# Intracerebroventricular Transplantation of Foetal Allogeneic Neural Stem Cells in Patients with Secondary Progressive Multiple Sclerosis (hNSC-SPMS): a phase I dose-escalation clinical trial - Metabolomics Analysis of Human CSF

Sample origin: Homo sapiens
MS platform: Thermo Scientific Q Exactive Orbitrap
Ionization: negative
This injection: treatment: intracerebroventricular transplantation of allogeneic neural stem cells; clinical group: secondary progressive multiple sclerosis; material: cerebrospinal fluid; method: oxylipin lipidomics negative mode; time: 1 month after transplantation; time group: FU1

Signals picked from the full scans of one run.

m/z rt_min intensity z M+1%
791.4651 0.74 1.4e5 - -
703.5749 0.74 9.6e4 - -
207.0505 0.74 9.3e4 - -
154.0612 0.75 2.9e5 - -
789.4681 0.75 1.6e5 - -
166.8332 0.75 1.2e5 - -
196.0721 0.75 9.1e4 - -
793.4624 0.75 8.1e4 - -
473.6532 0.75 7.7e4 - -
133.8858 0.75 7.1e4 - -
248.8034 0.75 1.0e5 - -
688.4894 0.75 9.7e4 - -
199.0186 0.75 9.1e4 - -
468.6909 0.75 8.5e4 - -
244.8093 0.75 8.4e4 - -
281.0360 0.75 6.0e4 - -
168.8353 0.76 2.5e5 - -
172.8292 0.76 2.1e5 - -
241.0118 0.76 1.8e5 - -
343.8916 0.76 1.4e5 - -
267.9443 0.76 1.3e5 - -
787.4700 0.76 1.3e5 - -
307.9151 0.76 1.0e5 - -
212.0202 0.76 6.7e4 - -
255.8221 0.76 2.9e5 - -
257.8191 0.76 2.9e5 - -
253.8427 0.76 1.8e5 - -
255.8398 0.76 1.6e5 - -
564.7814 0.76 9.8e4 - -
566.7784 0.76 9.2e4 - -
221.8421 0.76 8.7e4 - -
217.8654 0.76 8.3e4 - -
408.7348 0.76 6.1e4 - -
118.8984 0.76 5.5e4 - -
198.0985 0.77 1.7e5 - -
228.9931 0.77 1.7e5 - -
196.0973 0.77 1.4e5 - -
274.9885 0.77 1.2e5 - -
151.0251 0.77 1.1e5 - -
132.8990 0.77 1.0e5 - -
267.0731 0.77 5.9e4 - -
177.8591 0.77 4.7e4 - -
157.8617 0.77 2.2e5 - -
232.9881 0.77 2.0e5 - -
279.0390 0.77 1.8e5 - -
183.0151 0.77 9.5e4 - -
114.9328 0.77 7.5e4 - -
398.6947 0.77 7.5e4 - -
554.5737 0.77 6.6e4 - -
362.7239 0.77 5.0e4 - -
498.6119 0.77 4.3e4 - -
262.7840 0.78 3.1e5 - -
167.8333 0.78 2.5e5 - -
154.8677 0.78 2.4e5 - -
195.0504 0.78 2.1e5 - -
117.9274 0.78 2.0e5 - -
156.8648 0.78 1.5e5 - -
259.0226 0.78 1.1e5 - -
322.7397 0.78 9.1e4 - -
523.7113 0.78 8.8e4 - -
346.7275 0.78 8.6e4 - -
527.7051 0.78 8.4e4 - -
586.7294 0.78 7.8e4 - -
583.6667 0.78 7.6e4 - -
556.5713 0.78 7.1e4 - -
436.6596 0.78 7.0e4 - -
496.6156 0.78 6.8e4 - -
178.8577 0.78 6.6e4 - -
702.6471 0.78 6.5e4 - -
250.9472 0.78 6.2e4 - -
378.7011 0.78 6.1e4 - -
552.5769 0.78 5.9e4 - -
259.8949 0.78 5.5e4 - -
228.9522 0.78 5.3e4 - -
252.9442 0.78 4.6e4 - -
581.6700 0.78 4.3e4 - -
250.9543 0.78 2.9e5 - -
135.8936 0.78 2.6e5 - -
308.0987 0.78 2.0e5 - -
148.8627 0.78 1.8e5 - -
260.7869 0.78 1.8e5 - -
320.7426 0.78 1.3e5 - -
306.7624 0.78 1.1e5 - -
136.0321 0.78 1.1e5 - -
137.8906 0.78 1.0e5 - -
466.8180 0.78 1.0e5 - -
151.8730 0.78 9.9e4 - -
274.1046 0.78 9.6e4 - -
528.7709 0.78 9.4e4 - -
366.8642 0.78 8.4e4 - -
169.8332 0.78 7.9e4 - -
438.6566 0.78 7.6e4 - -
642.6912 0.78 7.5e4 - -
308.9057 0.78 6.6e4 - -
614.5298 0.78 6.4e4 - -
380.6982 0.78 6.4e4 - -
318.7457 0.78 6.4e4 - -
159.8442 0.78 5.9e4 - -
221.8631 0.78 5.6e4 - -
440.6539 0.78 5.3e4 - -
